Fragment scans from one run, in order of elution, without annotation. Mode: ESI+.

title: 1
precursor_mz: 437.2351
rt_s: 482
moz: [437.236, 185.883, 245.088, 203.021, 391.129, 434.477, 158.086, 435.243, 158.962, 393.038, 199.092, 301.153, 346.789, 193.002]
RelativeIntensity: [100, 13, 10, 10, 10, 9, 9, 9, 9, 8, 8, 8, 8, 8]

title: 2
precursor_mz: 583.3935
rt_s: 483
moz: [583.393, 172.094, 447.290, 389.249, 157.120, 331.209, 301.141, 181.091, 313.199, 379.211, 259.097, 564.386, 254.101, 329.032]
RelativeIntensity: [100, 4, 4, 4, 3, 3, 3, 3, 3, 3, 2, 2, 2, 2]

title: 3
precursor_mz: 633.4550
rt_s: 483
moz: [633.453, 355.217, 323.192, 184.887, 355.274, 495.296, 130.094, 163.106, 494.368, 302.159, 134.025, 352.860, 365.146, 451.205]
RelativeIntensity: [100, 6, 5, 4, 4, 4, 4, 4, 4, 3, 3, 3, 3, 3]

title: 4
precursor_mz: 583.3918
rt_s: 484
moz: [583.392, 389.247, 447.292, 505.332, 186.120, 117.088, 254.089, 133.086, 371.228, 313.198, 331.203, 506.343, 487.308, 562.386]
RelativeIntensity: [100, 6, 3, 3, 2, 2, 2, 2, 2, 2, 2, 1, 1, 1]

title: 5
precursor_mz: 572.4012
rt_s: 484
moz: [505.335, 447.293, 389.251, 117.090, 569.315, 331.209, 563.378, 313.198, 233.175, 390.256, 570.318, 371.236, 506.340, 445.275]
RelativeIntensity: [100, 91, 87, 79, 53, 52, 48, 46, 36, 33, 31, 30, 24, 24]

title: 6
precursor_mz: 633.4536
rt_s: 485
moz: [633.454, 137.076, 166.983, 254.186, 414.226, 366.316, 438.256, 543.327, 353.320, 226.955, 100.076, 463.053, 172.097, 307.234]
RelativeIntensity: [100, 12, 9, 9, 9, 9, 9, 8, 8, 8, 8, 7, 7, 7]

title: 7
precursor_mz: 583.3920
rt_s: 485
moz: [583.392, 211.096, 447.292, 581.333, 133.085, 175.131, 389.247, 177.114, 117.091, 118.093, 233.179, 563.383, 313.197, 184.883]
RelativeIntensity: [100, 4, 3, 2, 2, 1, 1, 1, 1, 1, 1, 1, 1, 1]

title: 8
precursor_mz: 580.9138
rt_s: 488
moz: [211.098, 389.254, 447.295, 117.092, 448.293, 331.207, 212.097, 505.345, 563.359, 262.177, 172.095, 371.238, 387.235, 579.336]
RelativeIntensity: [100, 91, 74, 64, 58, 42, 40, 40, 40, 37, 33, 33, 32, 31]

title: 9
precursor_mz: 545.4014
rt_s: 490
moz: [545.402, 133.113, 543.293, 172.096, 481.261, 213.769, 164.151, 207.143, 287.968, 389.786, 462.271, 283.258, 185.884, 376.260]
RelativeIntensity: [100, 14, 14, 12, 11, 10, 10, 9, 9, 9, 9, 9, 9, 9]

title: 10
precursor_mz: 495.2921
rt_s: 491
moz: [185.081, 495.292, 167.071, 435.269, 493.281, 139.075, 183.065, 241.146, 436.278, 323.146, 240.083, 165.054, 437.237, 324.154]
RelativeIntensity: [100, 100, 53, 51, 49, 38, 28, 27, 24, 22, 20, 19, 19, 18]

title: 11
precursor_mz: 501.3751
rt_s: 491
moz: [501.377, 365.260, 301.138, 172.096, 211.095, 169.048, 268.114, 165.052, 90.978, 135.010, 437.246, 187.112, 481.049, 137.062]
RelativeIntensity: [100, 16, 16, 12, 12, 10, 10, 9, 9, 9, 8, 8, 8, 8]

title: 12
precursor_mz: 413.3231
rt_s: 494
moz: [413.322, 327.080, 162.903, 390.269, 193.041, 301.150, 184.890, 134.998, 205.165, 328.079, 366.404, 149.061, 203.182, 247.065]
RelativeIntensity: [100, 12, 7, 7, 6, 6, 6, 6, 5, 5, 5, 5, 5, 5]

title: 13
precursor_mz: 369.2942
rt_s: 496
moz: [369.300, 184.889, 87.040, 175.156, 199.029, 201.116, 183.084, 283.188, 144.089, 211.876, 186.008, 306.830, 107.089, 159.085]
RelativeIntensity: [100, 34, 30, 26, 23, 21, 21, 21, 20, 20, 20, 20, 20, 20]

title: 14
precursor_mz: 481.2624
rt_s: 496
moz: [481.261, 225.144, 195.810, 281.952, 154.965, 159.085, 199.010, 237.123, 251.163, 254.108, 147.034, 254.936, 479.433, 180.073]
RelativeIntensity: [100, 8, 7, 6, 6, 6, 6, 6, 6, 6, 6, 5, 5, 5]

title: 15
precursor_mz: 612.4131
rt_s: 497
moz: [612.413, 369.311, 389.249, 352.291, 115.083, 184.886, 313.198, 420.158, 326.039, 260.125, 609.353, 346.848, 447.303, 270.123]
RelativeIntensity: [100, 6, 5, 5, 4, 4, 4, 4, 3, 3, 3, 3, 3, 3]

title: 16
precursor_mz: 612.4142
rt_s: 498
moz: [612.414, 351.297, 389.248, 447.296, 505.338, 233.178, 377.904, 448.288, 100.088, 115.087, 335.205, 371.251, 101.070, 369.311]
RelativeIntensity: [100, 3, 3, 2, 2, 1, 1, 1, 1, 1, 1, 1, 1, 1]

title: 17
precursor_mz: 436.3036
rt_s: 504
moz: [436.300, 172.095, 167.083, 133.019, 132.997, 324.177, 127.043, 131.085, 236.147, 136.081, 202.999, 178.052, 208.100, 216.943]
RelativeIntensity: [100, 75, 65, 63, 61, 60, 58, 58, 58, 56, 56, 54, 54, 54]

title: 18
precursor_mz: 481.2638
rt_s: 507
moz: [481.264, 181.123, 236.130, 254.143, 218.118, 190.126, 151.119, 162.128, 208.131, 216.104, 141.051, 135.116, 109.102, 185.889]
RelativeIntensity: [100, 14, 14, 12, 11, 11, 11, 10, 9, 9, 8, 8, 7, 7]

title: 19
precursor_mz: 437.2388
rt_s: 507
moz: [437.237, 109.102, 184.887, 391.228, 355.757, 183.150, 113.093, 179.112, 327.884, 97.062, 250.068, 173.137, 240.083, 375.197]
RelativeIntensity: [100, 11, 9, 8, 8, 8, 8, 7, 7, 7, 7, 7, 7, 7]

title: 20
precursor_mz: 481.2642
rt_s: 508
moz: [481.263, 254.140, 234.110, 163.112, 206.114, 236.133, 127.083, 181.121, 190.122, 188.094, 107.968, 255.148, 208.134, 252.888]
RelativeIntensity: [100, 21, 17, 13, 11, 11, 11, 11, 10, 9, 9, 8, 7, 7]

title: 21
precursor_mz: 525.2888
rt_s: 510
moz: [525.289, 184.891, 172.091, 523.295, 143.996, 255.237, 317.107, 197.083, 462.024, 371.295, 113.095, 166.088, 238.108, 143.077]
RelativeIntensity: [100, 13, 11, 10, 8, 8, 7, 7, 7, 7, 6, 6, 6, 6]

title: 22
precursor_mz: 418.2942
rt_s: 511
moz: [418.295, 306.168, 184.894, 87.040, 90.976, 137.057, 212.102, 257.108, 139.113, 278.190, 221.089, 307.173, 206.123, 416.278]
RelativeIntensity: [100, 18, 18, 12, 11, 10, 10, 10, 9, 9, 9, 9, 9, 9]

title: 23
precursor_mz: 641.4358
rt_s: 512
moz: [641.438, 311.292, 131.082, 505.336, 506.335, 447.297, 365.318, 639.572, 398.339, 381.316, 283.260, 331.214, 448.306, 114.055]
RelativeIntensity: [100, 8, 7, 6, 5, 4, 4, 4, 4, 4, 3, 3, 3, 3]

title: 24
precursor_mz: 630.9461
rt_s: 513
moz: [447.294, 505.338, 389.252, 563.377, 115.086, 621.416, 117.091, 331.210, 175.133, 313.196, 545.368, 429.287, 390.253, 233.178]
RelativeIntensity: [100, 57, 55, 41, 39, 36, 36, 35, 29, 27, 26, 25, 24, 23]

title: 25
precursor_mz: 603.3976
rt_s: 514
moz: [603.401, 543.375, 361.216, 239.094, 325.213, 409.271, 544.383, 387.259, 381.270, 560.399, 207.109, 301.187, 412.663, 431.255]
RelativeIntensity: [100, 34, 27, 26, 22, 20, 18, 18, 17, 15, 14, 14, 13, 13]

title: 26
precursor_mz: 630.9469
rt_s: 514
moz: [447.295, 505.334, 389.252, 117.089, 563.376, 115.086, 313.201, 331.207, 621.419, 506.338, 448.292, 561.358, 175.131, 233.179]
RelativeIntensity: [100, 70, 68, 54, 51, 47, 45, 35, 34, 27, 25, 25, 22, 22]

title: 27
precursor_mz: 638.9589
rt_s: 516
moz: [283.265, 389.251, 313.195, 505.333, 447.296, 311.297, 131.080, 117.090, 129.103, 186.120, 564.378, 284.813, 115.084, 621.429]
RelativeIntensity: [100, 84, 77, 70, 68, 65, 63, 53, 50, 46, 45, 41, 40, 40]

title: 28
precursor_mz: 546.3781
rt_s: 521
moz: [546.378, 434.250, 435.254, 217.125, 543.384, 276.155, 322.126, 258.156, 377.193, 378.228, 481.264, 433.249, 544.379, 359.264]
RelativeIntensity: [100, 32, 10, 9, 8, 7, 6, 6, 5, 5, 5, 5, 5, 4]

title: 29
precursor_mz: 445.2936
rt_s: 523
moz: [445.294, 123.117, 389.223, 331.189, 340.328, 277.112, 333.169, 175.117, 220.964, 346.205, 107.971, 133.070, 119.068, 173.105]
RelativeIntensity: [100, 13, 12, 11, 11, 11, 11, 10, 10, 10, 9, 9, 9, 9]

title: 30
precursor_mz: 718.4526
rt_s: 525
moz: [718.453, 658.432, 546.306, 519.265, 195.004, 716.438, 598.406, 486.289, 715.457, 334.164, 659.440, 660.455, 651.450, 288.161]
RelativeIntensity: [100, 24, 20, 20, 15, 14, 14, 14, 11, 10, 10, 7, 6, 6]

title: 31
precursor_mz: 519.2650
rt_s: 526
moz: [519.263, 363.174, 517.227, 251.049, 364.183, 307.112, 517.327, 516.332, 172.098, 420.248, 240.087, 419.239, 517.376, 254.100]
RelativeIntensity: [100, 14, 6, 5, 5, 5, 5, 4, 3, 3, 3, 3, 3, 2]

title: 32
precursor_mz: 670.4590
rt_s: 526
moz: [670.460, 447.300, 361.217, 332.184, 389.254, 622.428, 390.261, 505.335, 272.196, 421.260, 427.292, 499.277, 343.204, 344.205]
RelativeIntensity: [100, 5, 4, 3, 3, 2, 2, 2, 2, 2, 2, 2, 2, 2]

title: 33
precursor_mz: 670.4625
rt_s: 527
moz: [670.462, 362.224, 361.214, 331.210, 421.264, 343.201, 447.292, 332.186, 563.383, 389.255, 117.092, 297.203, 448.315, 363.233]
RelativeIntensity: [100, 3, 2, 2, 2, 2, 2, 2, 2, 2, 2, 2, 2, 2]

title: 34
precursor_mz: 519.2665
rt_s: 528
moz: [519.267, 363.174, 251.051, 517.236, 307.103, 172.098, 461.310, 234.116, 306.680, 419.239, 460.303, 247.146, 309.104, 364.175]
RelativeIntensity: [100, 14, 9, 6, 6, 4, 4, 4, 4, 3, 3, 3, 3, 3]

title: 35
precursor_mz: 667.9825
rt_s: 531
moz: [447.297, 505.339, 371.245, 389.253, 372.264, 233.181, 666.459, 437.122, 619.396, 563.385, 546.692, 438.235, 665.510, 343.202]
RelativeIntensity: [100, 56, 50, 48, 43, 43, 43, 38, 36, 35, 31, 31, 31, 30]

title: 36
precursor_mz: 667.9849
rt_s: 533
moz: [519.264, 389.254, 117.090, 242.855, 563.378, 175.130, 447.298, 172.112, 497.279, 506.348, 290.222, 301.180, 87.044, 177.123]
RelativeIntensity: [100, 88, 84, 82, 80, 78, 77, 73, 71, 63, 62, 61, 53, 52]

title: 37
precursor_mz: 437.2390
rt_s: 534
moz: [437.240, 184.893, 179.041, 183.099, 265.234, 169.032, 241.136, 220.157, 246.097, 327.227, 258.115, 279.133, 163.151, 173.135]
RelativeIntensity: [100, 9, 9, 7, 6, 6, 6, 6, 6, 6, 6, 6, 5, 5]

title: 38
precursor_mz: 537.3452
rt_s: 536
moz: [497.281, 537.341, 236.127, 425.214, 441.223, 498.288, 535.333, 147.117, 190.121, 477.314, 481.257, 499.283, 366.267, 179.179]
RelativeIntensity: [100, 54, 53, 20, 19, 19, 15, 15, 13, 13, 12, 12, 12, 11]

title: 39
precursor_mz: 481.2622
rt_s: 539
moz: [481.260, 172.094, 186.117, 140.076, 478.352, 343.221, 426.420, 166.080, 254.102, 185.137, 292.252, 128.983, 187.133, 296.987]
RelativeIntensity: [100, 10, 9, 8, 7, 7, 6, 6, 6, 5, 5, 5, 5, 5]

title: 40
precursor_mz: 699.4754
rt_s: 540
moz: [699.475, 334.175, 117.091, 389.254, 505.326, 445.269, 622.425, 621.422, 99.080, 157.117, 563.377, 97.068, 285.820, 383.119]
RelativeIntensity: [100, 3, 3, 3, 2, 2, 2, 2, 2, 2, 2, 2, 2, 2]

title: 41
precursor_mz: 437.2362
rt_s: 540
moz: [437.234, 184.891, 93.085, 252.872, 435.212, 124.120, 212.093, 182.894, 247.885, 162.995, 323.217, 172.099, 289.136, 373.339]
RelativeIntensity: [100, 13, 8, 8, 7, 7, 6, 6, 6, 6, 6, 6, 6, 6]

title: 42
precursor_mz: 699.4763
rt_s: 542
moz: [699.476, 505.333, 447.292, 643.433, 389.250, 115.078, 175.133, 669.686, 87.045, 117.090, 176.137, 233.183, 441.412, 563.378]
RelativeIntensity: [100, 3, 3, 3, 3, 2, 2, 2, 2, 2, 2, 2, 2, 2]

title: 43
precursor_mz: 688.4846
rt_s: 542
moz: [389.249, 505.332, 447.295, 621.417, 175.134, 117.090, 390.254, 563.382, 233.174, 387.241, 371.240, 255.153, 506.334, 679.460]
RelativeIntensity: [100, 89, 75, 60, 54, 43, 39, 37, 36, 36, 35, 34, 32, 32]

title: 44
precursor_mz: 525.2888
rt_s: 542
moz: [525.288, 523.274, 184.886, 172.098, 252.871, 185.081, 301.137, 107.971, 478.824, 130.092, 162.912, 166.916, 203.066, 315.205]
RelativeIntensity: [100, 12, 10, 10, 10, 10, 9, 8, 7, 7, 6, 6, 6, 6]

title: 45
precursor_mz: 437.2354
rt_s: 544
moz: [437.234, 110.107, 141.867, 91.055, 199.041, 159.102, 177.166, 214.249, 121.102, 119.089, 158.994, 175.148, 227.164, 248.113]
RelativeIntensity: [100, 13, 11, 10, 9, 9, 8, 8, 8, 7, 7, 7, 7, 7]

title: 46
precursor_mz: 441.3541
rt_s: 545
moz: [441.354, 184.886, 172.095, 439.249, 202.115, 301.139, 435.866, 81.070, 384.747, 144.995, 439.284, 135.005, 327.235, 133.031]
RelativeIntensity: [100, 10, 10, 6, 5, 5, 5, 5, 4, 4, 4, 4, 4, 4]

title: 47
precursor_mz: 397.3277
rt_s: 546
moz: [397.329, 159.017, 149.012, 207.203, 133.104, 179.132, 185.016, 115.965, 199.002, 90.970, 303.119, 358.201, 381.087, 193.124]
RelativeIntensity: [100, 13, 12, 11, 11, 11, 11, 11, 11, 11, 11, 11, 11, 10]

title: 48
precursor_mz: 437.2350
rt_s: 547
moz: [437.235, 184.889, 404.265, 116.984, 172.097, 345.188, 399.392, 164.929, 410.504, 203.021, 243.082, 285.941, 242.054, 417.318]
RelativeIntensity: [100, 18, 8, 7, 6, 6, 6, 6, 6, 6, 5, 5, 5, 5]

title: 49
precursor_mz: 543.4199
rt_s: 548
moz: [543.424, 258.131, 482.381, 212.127, 183.063, 240.128, 158.081, 111.048, 370.249, 185.078, 455.119, 259.138, 371.270, 286.839]
RelativeIntensity: [100, 11, 9, 9, 7, 6, 6, 5, 5, 4, 4, 4, 4, 4]

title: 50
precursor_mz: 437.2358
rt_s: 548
moz: [437.236, 184.887, 324.193, 435.302, 137.131, 253.246, 107.088, 215.056, 211.136, 243.296, 287.085, 287.200, 139.110, 175.148]
RelativeIntensity: [100, 11, 6, 6, 6, 6, 6, 6, 6, 6, 6, 6, 6, 6]

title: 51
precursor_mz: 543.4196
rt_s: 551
moz: [543.420, 370.263, 174.075, 185.077, 523.260, 482.386, 258.136, 264.127, 202.905, 483.384, 156.065, 131.089, 90.976, 139.037]
RelativeIntensity: [100, 9, 8, 8, 8, 8, 7, 7, 6, 6, 5, 5, 5, 5]

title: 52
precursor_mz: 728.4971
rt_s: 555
moz: [728.495, 389.247, 117.089, 186.119, 671.459, 621.408, 505.334, 447.289, 448.284, 195.005, 276.200, 622.444, 679.487, 722.119]
RelativeIntensity: [100, 5, 4, 3, 3, 2, 2, 2, 2, 2, 2, 2, 2, 2]

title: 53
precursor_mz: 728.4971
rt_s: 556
moz: [728.496, 447.288, 389.254, 505.336, 175.130, 195.002, 313.197, 172.101, 621.417, 679.459, 725.472, 445.270, 331.205, 387.221]
RelativeIntensity: [100, 3, 3, 3, 3, 3, 3, 3, 3, 2, 2, 2, 2, 2]

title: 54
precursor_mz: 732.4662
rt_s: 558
moz: [732.466, 729.000, 729.498, 730.008, 728.494, 260.165, 730.499, 306.171, 672.441, 288.161, 324.179, 307.171, 448.194, 500.296]
RelativeIntensity: [100, 80, 68, 22, 20, 20, 17, 15, 14, 12, 11, 10, 9, 9]

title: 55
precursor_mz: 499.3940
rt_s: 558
moz: [499.395, 497.264, 441.215, 307.823, 443.942, 268.115, 497.365, 240.091, 299.145, 179.082, 166.057, 455.345, 178.843, 496.234]
RelativeIntensity: [100, 8, 8, 5, 5, 4, 4, 4, 4, 4, 4, 4, 4, 4]

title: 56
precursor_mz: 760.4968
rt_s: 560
moz: [760.494, 758.482, 588.348, 757.496, 181.085, 702.484, 701.484, 698.462, 368.202, 699.474, 620.420, 519.257, 539.220, 700.479]
RelativeIntensity: [100, 30, 17, 14, 10, 10, 10, 8, 7, 7, 7, 6, 6, 6]

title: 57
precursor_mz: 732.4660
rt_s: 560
moz: [729.498, 732.466, 728.997, 728.490, 306.169, 672.441, 729.998, 260.165, 730.454, 612.422, 730.504, 249.115, 307.170, 302.130]
RelativeIntensity: [100, 93, 92, 45, 40, 29, 27, 21, 17, 16, 15, 14, 12, 12]

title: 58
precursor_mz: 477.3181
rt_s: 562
moz: [477.315, 251.046, 307.109, 363.170, 365.187, 153.055, 147.114, 475.365, 254.097, 432.350, 429.329, 460.865, 154.060, 434.246]
RelativeIntensity: [100, 56, 53, 50, 29, 20, 19, 15, 14, 14, 13, 13, 12, 12]

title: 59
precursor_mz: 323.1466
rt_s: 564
moz: [278.021, 260.012, 308.032, 290.024, 323.149, 215.038, 245.996, 227.987, 172.096, 171.006, 261.009, 186.009, 229.997, 256.260]
RelativeIntensity: [100, 86, 64, 47, 20, 20, 18, 18, 18, 16, 16, 16, 15, 13]

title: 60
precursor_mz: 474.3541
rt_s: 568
moz: [474.354, 362.231, 307.110, 251.046, 419.232, 153.055, 431.355, 471.367, 471.328, 364.179, 363.225, 133.085, 363.174, 223.049]
RelativeIntensity: [100, 36, 29, 21, 16, 11, 11, 10, 10, 8, 8, 8, 8, 7]

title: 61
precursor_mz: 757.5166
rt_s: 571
moz: [757.518, 620.423, 117.090, 755.452, 505.332, 447.297, 186.127, 175.133, 621.424, 563.372, 331.209, 564.386, 233.177, 747.465]
RelativeIntensity: [100, 6, 5, 5, 3, 3, 3, 3, 3, 2, 2, 2, 2, 2]

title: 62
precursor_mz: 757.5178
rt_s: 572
moz: [757.516, 620.437, 755.442, 447.296, 505.329, 331.209, 563.370, 680.452, 115.084, 622.422, 564.386, 313.192, 679.451, 724.761]
RelativeIntensity: [100, 7, 4, 4, 3, 3, 3, 3, 3, 3, 3, 3, 3, 2]

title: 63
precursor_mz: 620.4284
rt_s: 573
moz: [620.429, 334.241, 540.007, 352.250, 353.254, 558.011, 335.246, 477.989, 455.988, 475.990, 584.475, 393.971, 290.925, 351.956]
RelativeIntensity: [100, 89, 85, 51, 33, 30, 29, 26, 20, 16, 16, 15, 14, 13]

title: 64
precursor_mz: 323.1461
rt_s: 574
moz: [308.032, 260.011, 278.019, 290.022, 323.144, 245.996, 153.981, 184.895, 309.027, 230.987, 227.987, 248.010, 230.005, 186.011]
RelativeIntensity: [100, 95, 85, 75, 64, 37, 23, 18, 17, 17, 16, 16, 16, 15]

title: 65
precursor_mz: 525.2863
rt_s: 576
moz: [525.289, 111.041, 172.091, 120.986, 171.107, 198.226, 482.284, 97.066, 481.306, 481.738, 160.039, 119.100, 203.069, 349.278]
RelativeIntensity: [100, 7, 7, 7, 7, 7, 7, 6, 6, 6, 6, 6, 6, 6]

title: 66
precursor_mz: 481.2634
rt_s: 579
moz: [481.261, 254.088, 479.324, 223.064, 184.894, 249.182, 272.145, 315.189, 137.127, 479.241, 268.130, 172.098, 296.165, 275.883]
RelativeIntensity: [100, 10, 5, 5, 5, 5, 5, 5, 5, 4, 4, 4, 4, 4]

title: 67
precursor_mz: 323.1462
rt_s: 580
moz: [278.022, 308.033, 260.012, 290.023, 323.145, 245.996, 248.007, 216.016, 201.021, 229.998, 186.005, 233.042, 309.042, 227.984]
RelativeIntensity: [100, 73, 66, 60, 55, 36, 32, 30, 27, 26, 23, 17, 17, 17]

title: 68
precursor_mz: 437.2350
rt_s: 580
moz: [437.234, 184.887, 113.029, 172.099, 146.086, 391.357, 214.269, 391.248, 391.284, 149.095, 67.007, 137.150, 194.078, 345.199]
RelativeIntensity: [100, 7, 6, 6, 6, 6, 6, 6, 6, 6, 6, 6, 6, 6]

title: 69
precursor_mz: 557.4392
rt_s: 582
moz: [557.439, 252.873, 515.408, 312.820, 127.152, 110.061, 387.270, 284.819, 483.847, 287.075, 555.424, 552.969, 218.248, 494.977]
RelativeIntensity: [100, 3, 3, 3, 3, 3, 3, 2, 2, 2, 2, 2, 2, 2]

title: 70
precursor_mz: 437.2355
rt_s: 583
moz: [437.239, 177.087, 139.124, 214.248, 115.071, 150.023, 297.178, 264.164, 327.174, 142.972, 307.304, 149.051, 391.298, 145.903]
RelativeIntensity: [100, 11, 8, 7, 7, 7, 7, 7, 6, 6, 6, 6, 6, 6]

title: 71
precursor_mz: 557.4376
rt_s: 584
moz: [557.438, 184.890, 208.208, 386.230, 208.093, 541.530, 499.382, 511.410, 259.090, 172.092, 254.177, 517.192, 451.310, 89.060]
RelativeIntensity: [100, 7, 5, 5, 5, 5, 5, 5, 5, 4, 4, 4, 4, 4]

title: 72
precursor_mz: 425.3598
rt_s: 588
moz: [425.359, 81.070, 175.151, 214.138, 423.249, 263.193, 111.116, 173.102, 158.076, 90.879, 216.095, 343.211, 137.052, 365.172]
RelativeIntensity: [100, 3, 3, 3, 3, 3, 3, 3, 3, 3, 3, 3, 3, 3]

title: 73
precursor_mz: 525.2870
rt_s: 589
moz: [525.287, 359.225, 523.369, 295.160, 523.417, 111.950, 505.443, 190.901, 129.071, 56.067, 482.283, 97.101, 369.248, 255.138]
RelativeIntensity: [100, 9, 6, 5, 5, 5, 5, 5, 5, 5, 4, 4, 4, 4]

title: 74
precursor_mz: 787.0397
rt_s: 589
moz: [787.040, 620.422, 621.427, 691.679, 195.112, 89.062, 175.135, 116.078, 622.467, 505.335, 172.102, 268.811, 397.083, 563.477]
RelativeIntensity: [100, 19, 17, 10, 9, 8, 8, 8, 8, 8, 8, 8, 7, 7]

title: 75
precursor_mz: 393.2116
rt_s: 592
moz: [393.210, 149.021, 354.368, 85.030, 173.102, 148.055, 126.972, 106.087, 135.123, 87.047, 107.086, 350.232, 111.077, 157.858]
RelativeIntensity: [100, 19, 18, 17, 14, 14, 13, 11, 11, 11, 10, 10, 10, 10]

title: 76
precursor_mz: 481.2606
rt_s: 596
moz: [481.262, 479.341, 97.099, 111.121, 343.215, 479.246, 165.174, 184.976, 435.304, 173.024, 181.082, 437.328, 58.985, 479.089]
RelativeIntensity: [100, 7, 7, 6, 6, 6, 5, 5, 5, 5, 5, 5, 5, 5]

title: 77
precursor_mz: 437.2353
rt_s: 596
moz: [437.236, 78.998, 361.353, 137.131, 287.088, 166.092, 277.158, 255.125, 71.093, 150.026, 172.094, 434.299, 202.118, 249.144]
RelativeIntensity: [100, 8, 7, 6, 6, 6, 6, 6, 6, 6, 6, 5, 5, 5]

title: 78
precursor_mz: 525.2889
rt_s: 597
moz: [525.288, 172.097, 523.406, 523.280, 174.129, 297.151, 335.143, 347.329, 354.175, 189.161, 234.129, 409.273, 522.302, 197.158]
RelativeIntensity: [100, 9, 7, 6, 6, 6, 6, 5, 5, 5, 5, 5, 5, 5]

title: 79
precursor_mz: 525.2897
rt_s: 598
moz: [525.285, 151.118, 123.118, 183.108, 185.136, 457.726, 379.435, 470.026, 389.232, 120.988, 254.098, 381.203, 217.154, 440.748]
RelativeIntensity: [100, 9, 8, 7, 7, 7, 7, 7, 7, 7, 7, 7, 6, 6]

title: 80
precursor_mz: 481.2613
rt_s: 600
moz: [481.261, 93.075, 172.105, 123.121, 186.113, 479.246, 193.195, 151.145, 107.049, 394.130, 109.056, 195.134, 135.117, 143.998]
RelativeIntensity: [100, 8, 7, 6, 6, 6, 6, 6, 5, 5, 5, 5, 5, 5]

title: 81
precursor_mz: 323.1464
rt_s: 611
moz: [308.034, 278.022, 290.023, 323.146, 260.011, 245.995, 215.037, 309.037, 230.002, 248.013, 186.009, 261.997, 260.996, 251.126]
RelativeIntensity: [100, 81, 72, 63, 61, 37, 29, 27, 25, 23, 20, 17, 16, 14]

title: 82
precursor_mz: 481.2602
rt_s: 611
moz: [481.261, 172.097, 479.235, 336.228, 479.334, 154.080, 184.056, 467.014, 151.107, 295.228, 479.180, 88.904, 435.285, 447.442]
RelativeIntensity: [100, 12, 8, 7, 6, 6, 6, 6, 6, 6, 6, 6, 6, 6]

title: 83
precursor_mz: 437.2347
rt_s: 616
moz: [437.237, 172.098, 416.409, 107.083, 191.186, 269.215, 435.484, 184.987, 109.965, 149.017, 275.157, 86.106, 266.129, 435.188]
RelativeIntensity: [100, 9, 8, 8, 8, 8, 8, 7, 7, 7, 7, 7, 7, 7]

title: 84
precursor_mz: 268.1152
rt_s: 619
moz: [101.060, 172.096, 186.115, 87.043, 186.225, 102.064, 103.060, 113.078, 116.059, 81.070, 146.076, 133.104, 106.066, 117.063]
RelativeIntensity: [100, 67, 27, 24, 19, 16, 15, 14, 13, 13, 13, 12, 12, 12]

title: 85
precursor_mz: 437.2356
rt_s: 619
moz: [437.235, 161.142, 435.219, 95.086, 123.965, 202.124, 309.209, 186.142, 250.269, 175.011, 184.104, 87.041, 101.060, 126.061]
RelativeIntensity: [100, 8, 8, 8, 8, 7, 7, 7, 7, 7, 7, 6, 6, 6]

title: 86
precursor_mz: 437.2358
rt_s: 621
moz: [437.235, 172.096, 321.147, 107.093, 139.080, 130.085, 397.313, 95.084, 168.140, 281.148, 109.097, 149.090, 163.070, 267.138]
RelativeIntensity: [100, 10, 10, 9, 9, 8, 7, 7, 7, 7, 7, 7, 7, 7]

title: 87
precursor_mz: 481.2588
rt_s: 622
moz: [481.262, 324.089, 249.106, 479.276, 172.099, 434.224, 99.040, 121.099, 265.140, 479.391, 308.063, 140.078, 354.198, 412.375]
RelativeIntensity: [100, 9, 9, 9, 8, 7, 7, 7, 7, 7, 7, 7, 7, 7]

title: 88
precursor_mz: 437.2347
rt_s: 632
moz: [437.232, 306.216, 268.112, 109.107, 186.110, 185.047, 209.118, 364.257, 118.972, 203.066, 303.130, 111.045, 234.123, 212.107]
RelativeIntensity: [100, 47, 19, 16, 15, 15, 13, 13, 13, 12, 12, 12, 12, 11]

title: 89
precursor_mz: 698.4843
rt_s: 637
moz: [698.483, 186.119, 173.149, 653.351, 679.329, 691.528, 511.395, 587.108, 429.285, 369.252, 500.223, 395.706, 424.115, 437.191]
RelativeIntensity: [100, 14, 13, 13, 13, 13, 11, 11, 10, 10, 10, 9, 9, 9]

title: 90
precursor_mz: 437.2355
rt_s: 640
moz: [437.234, 87.049, 435.209, 149.141, 171.115, 191.107, 374.353, 131.160, 116.065, 113.097, 219.059, 190.917, 227.132, 244.112]
RelativeIntensity: [100, 17, 10, 10, 9, 9, 9, 9, 9, 9, 9, 8, 8, 8]

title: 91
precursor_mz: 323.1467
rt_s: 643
moz: [308.032, 278.022, 260.012, 290.022, 323.147, 245.998, 215.035, 233.044, 230.003, 248.016, 251.124, 227.985, 172.092, 197.967]
RelativeIntensity: [100, 85, 84, 70, 46, 37, 36, 28, 27, 23, 20, 20, 15, 14]

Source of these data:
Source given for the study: environmental samples
Acquired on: maXis
Preparation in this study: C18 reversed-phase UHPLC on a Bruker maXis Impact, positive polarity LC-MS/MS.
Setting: cave
Material: bacterial isolate
Dataset: Cave Bacteria Metabolic Profiling
